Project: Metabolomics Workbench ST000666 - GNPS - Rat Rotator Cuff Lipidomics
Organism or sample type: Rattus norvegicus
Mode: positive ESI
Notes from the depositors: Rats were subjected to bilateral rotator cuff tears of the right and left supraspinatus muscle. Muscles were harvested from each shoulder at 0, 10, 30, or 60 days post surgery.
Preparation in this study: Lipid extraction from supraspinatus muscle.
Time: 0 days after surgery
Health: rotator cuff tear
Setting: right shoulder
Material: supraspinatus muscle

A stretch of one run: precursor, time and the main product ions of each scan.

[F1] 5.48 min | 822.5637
184.0721 22
327.2892 2
385.2742 2
386.2808 2
478.3267 1
528.2932 1
601.5220 22
613.5220 3
623.5084 3
626.5278 4
635.5175 1
637.5203 73
649.5255 3
657.5148 2
780.5526 58
790.5474 21
798.5654 100
819.9567 1

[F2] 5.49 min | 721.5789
184.0730 49
623.5071 1
671.5568 2
687.3791 2
689.5610 100
721.5821 14

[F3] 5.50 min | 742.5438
184.0732 44
601.4929 1
671.5466 1
671.5734 1
689.5626 55
721.4883 1
721.5882 15
740.2014 1
742.5408 100

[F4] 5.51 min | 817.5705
184.0727 5
597.4907 4
619.4703 19
743.4650 17
754.5451 1
759.5769 2
766.5433 3
802.5408 100
817.5585 24

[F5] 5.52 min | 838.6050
184.0731 15
619.4707 1
743.4638 2
780.5568 100
802.5391 9
817.5601 7
838.6094 22

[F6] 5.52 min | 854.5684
184.0732 24
385.2769 1
526.2960 1
653.5496 2
780.5577 93
796.5534 2
802.5443 1
838.6073 17
854.5737 100

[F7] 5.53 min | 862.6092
184.0727 16
780.5544 9
804.5563 100
838.6026 2
854.5723 34
862.6077 23

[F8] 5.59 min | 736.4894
184.0732 41
547.4756 2
551.5086 3
595.4736 39
618.1844 1
728.2263 1
730.5408 100
736.4935 45

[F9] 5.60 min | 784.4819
164.0076 3
184.0727 68
185.0770 10
186.0789 6
551.5078 7
595.4737 90
599.5012 8
621.4841 3
625.5269 3
643.4730 33
643.5264 3
661.4818 3
730.5399 40
736.4971 84
741.4527 16
766.5461 4
782.0816 3
784.4899 100

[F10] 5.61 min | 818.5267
184.0725 38
185.0793 2
336.2898 3
385.2741 15
595.4727 2
621.4778 2
633.5199 2
643.4719 10
730.5443 3
736.5038 3
741.4497 4
758.5703 6
759.4390 13
759.5828 2
760.5817 13
783.5677 3
784.4973 47
784.5802 100

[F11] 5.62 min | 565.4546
59.0625 3
116.9698 1
195.0349 34
252.9482 2
268.9507 3
286.9616 1
295.0078 2
310.9975 6
329.0061 17
353.0506 2
371.0550 100
489.3931 3

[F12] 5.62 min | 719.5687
184.0727 71
195.0346 4
268.9528 1
310.9966 2
329.0068 4
371.0544 26
489.3920 1
565.0799 2
565.1045 1
565.4591 2
577.5034 1
692.2086 1
692.5256 85
701.5649 3
719.5724 100

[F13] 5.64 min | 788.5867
184.0728 18
593.4556 3
597.4906 1
603.5287 1
621.4891 12
647.5038 36
717.4495 3
730.5394 100
738.5069 1
752.5244 6
762.5114 11
776.5222 23
788.5931 26

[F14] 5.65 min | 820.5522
184.0730 16
185.0754 1
385.2773 2
621.4896 6
647.5053 1
651.5342 2
730.5411 3
762.5116 7
788.5189 2
788.5894 1
792.5557 100

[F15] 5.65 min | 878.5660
184.0727 10
621.4892 2
694.4938 1
695.4946 3
762.5117 2
792.5551 11
818.4951 2
819.4877 3
820.5703 20
875.7909 1
878.5684 100

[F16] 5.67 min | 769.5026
184.0727 100
185.0751 8
583.5100 2
627.5317 6
628.5355 4
754.5423 35
766.1464 2

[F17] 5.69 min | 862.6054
184.0732 47
526.3268 1
568.3414 1
671.4928 1
804.5558 55
854.5729 100
862.5984 17

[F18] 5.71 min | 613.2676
149.0961 4
165.0906 6
177.0905 16
191.1417 5
233.1511 6
239.2376 7
247.1663 4
317.2813 4
373.3113 4
383.3706 5
401.3447 6
401.3809 7
419.3566 3
429.3740 88
433.3708 5
489.3946 100
489.4932 3
613.2727 86

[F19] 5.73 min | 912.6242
166.0647 1
184.0731 89
341.3071 3
342.3106 2
367.2634 1
502.3267 3
520.3406 3
550.3302 2
568.3467 1
647.5092 2
650.4853 1
651.5369 15
652.5392 93
718.5347 3
830.5723 100
852.5370 1
854.5732 99

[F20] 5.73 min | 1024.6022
184.0728 8
651.5375 1
652.5384 10
830.5720 100
854.5700 13
912.5681 6
1024.6016 24

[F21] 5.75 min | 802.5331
146.9824 1
184.0730 7
573.4871 4
595.4688 14
619.4704 8
651.5342 30
719.4640 14
743.4697 9
744.5549 1
756.5586 4
757.5620 2
775.5610 2
776.0818 2
778.4795 2
778.5394 100
802.5399 89

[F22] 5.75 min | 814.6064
184.0733 27
673.5133 5
756.5566 100
806.5721 47
814.6064 20

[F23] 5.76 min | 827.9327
184.0733 21
631.4720 2
672.5156 1
673.5136 7
755.4633 1
756.5560 100
769.5579 2
780.5463 1
806.5698 12
814.5422 12
814.6047 10

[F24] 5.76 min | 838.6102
184.0731 7
341.3061 2
651.5365 59
652.5391 24
653.5409 100
780.5549 52
836.5543 1

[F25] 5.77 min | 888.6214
184.0732 9
628.5383 3
653.5424 2
669.4872 4
793.4818 3
830.5708 100
852.5558 13
888.6250 16

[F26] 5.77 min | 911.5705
184.0733 16
341.3036 1
628.5402 3
651.5358 23
830.5715 100
852.5535 2
888.6263 7
911.5707 16

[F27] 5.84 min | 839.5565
184.0723 4
263.2388 1
337.2745 2
354.2792 2
385.2750 1
603.5345 2
645.4647 1
647.5043 100
652.5399 3
653.5425 3
654.5439 9
698.5224 2
780.5549 2
781.5568 18
839.5538 16

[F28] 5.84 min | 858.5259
184.0722 28
185.0753 5
207.9953 2
603.5376 1
647.5043 100
651.5260 1
651.5479 1
652.5357 8
653.5388 11
654.5424 40
698.5238 9
779.0848 1
780.5510 6
781.5596 69
788.5270 3
838.5424 2
839.5563 37
858.5275 8

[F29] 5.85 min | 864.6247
184.0727 12
604.5388 2
647.5046 1
781.5585 1
806.5703 100
858.5917 4
864.6241 14

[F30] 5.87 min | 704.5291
86.0980 1
184.0738 100
185.0767 19
603.5367 4
647.5065 26
686.5703 5
702.3512 3

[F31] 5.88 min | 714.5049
184.0740 37
185.0773 2
186.0769 1
573.4893 30
599.4989 2
704.5801 10
705.5775 1
706.4819 1
706.5424 100
714.5094 24

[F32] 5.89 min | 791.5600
125.0005 1
166.0634 1
184.0738 72
502.3304 2
520.3434 3
599.5057 2
606.5461 3
647.5062 2
648.5087 21
649.5112 29
650.5156 100
782.5734 30
783.5806 1

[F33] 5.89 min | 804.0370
184.0733 5
604.5375 1
606.5471 2
620.4691 1
647.5051 2
648.5104 23
649.5121 27
650.5143 100
745.5598 7
782.5706 10
783.5834 3
790.5319 5
791.5368 79

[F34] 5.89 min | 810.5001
184.0737 50
185.0774 16
186.0785 14
647.5077 4
648.5087 21
649.5105 24
650.5139 100
669.4866 18
745.5596 14
767.4595 9
782.5759 12
783.5719 5
790.5344 8
791.5345 83
803.5385 4
803.6135 7
806.5739 4
810.5027 10

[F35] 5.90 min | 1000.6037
184.0736 27
647.4978 1
806.5705 84
810.5816 2
830.5707 100
1000.6007 19

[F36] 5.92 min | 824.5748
184.0742 22
651.5371 1
652.5365 12
806.5714 8
807.5332 2
818.5709 100
824.5792 32

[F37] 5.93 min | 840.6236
184.0746 14
651.5370 6
654.5532 2
655.5583 7
780.0952 1
782.5698 100
836.5453 3
840.6199 21

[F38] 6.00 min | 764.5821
184.0737 3
203.1798 2
263.2382 1
269.2278 1
330.2807 2
337.2756 17
361.2750 1
391.2852 1
478.2932 1
599.5050 11
621.5396 2
623.5039 100
706.5406 11
740.5283 1
762.1086 2

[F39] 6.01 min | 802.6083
184.0738 36
455.1874 1
619.4698 2
647.5032 10
743.4600 1
744.5562 100
759.4302 1
794.5718 51
802.5970 23

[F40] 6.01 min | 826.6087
184.0738 31
341.3076 4
473.2019 3
599.5059 13
603.5347 1
619.4722 2
627.5370 43
641.5512 3
647.5048 10
651.5316 2
685.5226 2
743.4686 2
744.5578 89
768.5547 100
794.5716 10
802.5428 33
802.6019 12
808.5800 2

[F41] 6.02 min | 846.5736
184.0735 17
185.0769 2
341.3080 4
599.5053 9
627.5342 31
641.5544 2
647.5052 15
651.5305 2
744.5576 15
768.5567 71
788.5464 33
788.6107 2
802.4676 1
802.5367 3
802.6132 3
826.4705 2
826.5915 100
846.5827 70

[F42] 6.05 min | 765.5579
184.0734 11
337.2752 4
338.2774 4
623.5043 10
624.5077 100
756.5565 46

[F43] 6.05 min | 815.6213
184.0732 76
185.0753 10
603.5374 3
630.5610 4
673.5156 3
674.5261 39
757.5479 3
770.5725 100
785.5766 3
786.5046 5
786.5906 58
806.5692 8
807.5811 7
812.9962 2

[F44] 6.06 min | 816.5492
184.0732 100
185.0757 20
186.0782 4
551.3264 3
627.5335 5
630.5399 4
673.5201 8
674.5211 57
675.5283 36
757.4881 3
757.5551 5
758.5813 3
770.5698 48
786.5870 26
806.5723 17
807.5757 20
808.5765 9
814.5753 8

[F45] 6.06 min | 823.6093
184.0728 16
185.0765 2
186.0769 2
385.2768 1
386.2760 1
674.5245 5
675.5269 13
757.4885 1
758.5604 1
770.5697 4
786.5826 1
806.5784 2
807.5744 3
807.6020 2
808.5738 2
815.5795 33
816.5796 100
823.6034 27

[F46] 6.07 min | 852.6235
184.0724 21
386.2749 3
599.4979 4
633.4756 3
653.5469 18
667.5529 14
674.5155 6
674.5421 4
675.5171 10
675.5544 3
770.5700 5
794.5718 23
806.5453 4
807.5558 5
815.5783 44
816.5801 100
823.5983 67
852.6244 9

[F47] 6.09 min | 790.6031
184.0739 4
635.5048 2
647.4702 1
649.5197 100
705.5893 5
732.5541 4
776.5589 11

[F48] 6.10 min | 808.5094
86.0984 3
125.0008 3
184.0737 100
185.0764 40
186.0783 17
497.3437 1
649.5229 5
790.5385 3
805.0210 1
806.0217 12

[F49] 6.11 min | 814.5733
184.0740 32
185.0775 5
186.0792 3
629.5506 36
673.5197 22
809.5833 100
814.5706 98

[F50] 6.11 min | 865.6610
184.0741 13
185.0774 2
629.5504 3
673.5198 2
806.5716 9
807.5749 100
809.5845 2
814.5704 8

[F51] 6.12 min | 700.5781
184.0725 15
264.2704 63
337.2694 7
490.4986 11
502.4876 8
502.5025 4
520.4828 8
520.5061 44
538.5162 3
549.4848 100
549.5254 6
575.5032 94
673.4738 9
682.5462 22
682.5684 60
690.5162 13
690.5422 6
700.5781 36

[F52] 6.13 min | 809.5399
184.0739 100
185.0765 19
186.0782 11
806.5720 13
807.0215 5

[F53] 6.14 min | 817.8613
184.0729 14
185.0761 2
186.0779 1
478.3347 2
526.3260 1
628.5328 2
631.5411 1
632.5569 2
676.5314 1
758.5688 2
759.5765 22
806.5661 2
807.0226 1
807.5716 1
808.5801 8
809.5817 100
813.5503 1
813.6019 2

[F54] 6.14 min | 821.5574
184.0731 100
185.0769 12
339.3092 6
385.2741 18
386.2766 14
478.3268 6
526.3324 6
632.5565 6
636.5460 5
653.5500 6
757.1823 7
758.5569 6
759.5764 76
808.5645 18
809.5826 99
817.5561 8
817.5911 23
817.6333 6

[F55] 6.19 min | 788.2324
184.0738 30
185.0770 7
186.0779 7
579.5236 3
623.5065 100
647.5054 14
758.5734 40
759.5778 37
759.6180 6
760.5773 17
764.5260 62
779.5737 3
780.5467 7
780.5731 3
782.5728 33
783.5727 52
784.5731 10
784.6016 4

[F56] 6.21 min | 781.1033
125.0000 2
166.0618 2
184.0729 100
478.3298 2
496.3416 4
502.3318 2
520.3389 1
575.5035 3
597.4810 3
721.4758 3
758.5712 26

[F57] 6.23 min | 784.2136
86.0971 2
124.9992 2
184.0730 100
185.0758 15
186.0766 2
781.0958 2
782.0948 1
782.5695 5

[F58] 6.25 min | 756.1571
184.0737 8
185.0754 1
186.0746 1
252.2635 1
265.2536 2
350.2465 14
371.2638 1
385.2740 44
508.2817 3
593.4919 7
716.5286 1
733.5462 1
734.5239 100

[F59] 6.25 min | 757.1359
184.0736 19
185.0726 1
350.2467 15
371.2602 4
385.2749 55
406.2776 2
497.3526 2
508.2836 3
593.4833 7
593.5035 3
716.4890 4
716.5154 1
734.5083 100
734.5541 77
734.9681 2
755.5386 1
755.5792 2

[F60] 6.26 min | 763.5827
184.0738 17
185.0771 7
186.0779 7
187.0814 2
759.1693 1
761.5795 100
763.5850 36

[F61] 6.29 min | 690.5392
149.1313 1
184.0726 38
237.2193 1
239.2381 1
280.2674 2
311.2547 1
313.2738 2
436.2773 1
547.7447 1
549.4868 65
575.4836 1
575.5062 6
690.5410 100

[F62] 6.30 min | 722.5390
184.0724 28
185.0754 7
186.0756 3
201.1629 3
266.2836 5
267.2098 2
279.2674 4
359.2578 100
361.2739 3
364.2610 57
438.2958 2
482.2652 7
549.4878 28
575.5000 3
581.4924 31
690.5397 44
704.4976 6
720.2375 3

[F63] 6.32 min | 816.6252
184.0728 29
675.5346 1
758.5701 100
808.5852 9
816.6131 21

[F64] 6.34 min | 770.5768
184.0724 17
579.5350 16
580.5356 1
581.5402 8
629.5508 2
649.5189 100
770.5692 61

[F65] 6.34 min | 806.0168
184.0725 28
579.5347 11
580.5388 1
581.5400 9
601.5150 4
622.4902 4
629.5478 3
647.4835 2
649.5183 53
650.5174 2
746.4779 4
747.5703 9
753.5609 2
768.1552 2
770.5671 100
784.5790 3
785.5865 4

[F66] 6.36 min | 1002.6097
184.0725 18
808.5862 35
810.5936 3
820.5858 100
1002.6114 7

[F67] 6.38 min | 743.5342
184.0737 2
203.1799 1
239.2383 1
313.2754 21
330.2796 2
367.2871 2
599.5044 100
600.5100 3
601.5101 4
602.5167 17
740.5203 14
743.5353 19

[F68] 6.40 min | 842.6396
184.0737 13
655.5671 13
657.5725 2
782.0961 1
782.5674 11
784.5855 100
821.5893 15
840.5731 8
842.6389 19

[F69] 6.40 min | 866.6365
184.0736 26
655.5662 3
657.5797 2
681.5748 2
782.5696 2
784.5837 57
808.5850 100
821.5964 3
842.6385 8
858.6015 66
866.6340 25

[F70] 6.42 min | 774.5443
184.0742 20
185.0776 6
186.0784 2
385.2752 1
387.2899 30
388.2616 13
510.2985 2
575.5033 1
633.5239 10
756.5380 1
759.5732 2
760.5771 61
774.5493 100

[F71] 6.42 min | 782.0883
184.0737 31
185.0774 1
386.2761 1
387.2907 37
388.2609 12
510.2986 2
575.5012 1
633.5256 9
756.5283 1
760.5717 25
772.1044 1
774.5547 100

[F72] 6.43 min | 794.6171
184.0742 32
185.0767 3
186.0780 3
605.5491 9
625.5175 2
651.5310 2
652.5373 4
653.5424 24
782.5704 100
783.5732 2

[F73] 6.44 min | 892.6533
184.0737 16
185.0767 1
186.0768 1
264.2678 2
548.5408 1
549.5460 2
550.5469 3
652.5389 2
834.6015 100
836.6115 3
837.6107 57
874.6511 6
892.6550 20

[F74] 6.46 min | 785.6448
86.0986 2
125.0011 2
184.0742 100
185.0767 28
339.2928 3
497.3433 1
602.5226 2
625.5225 10
766.5724 5
783.1062 11
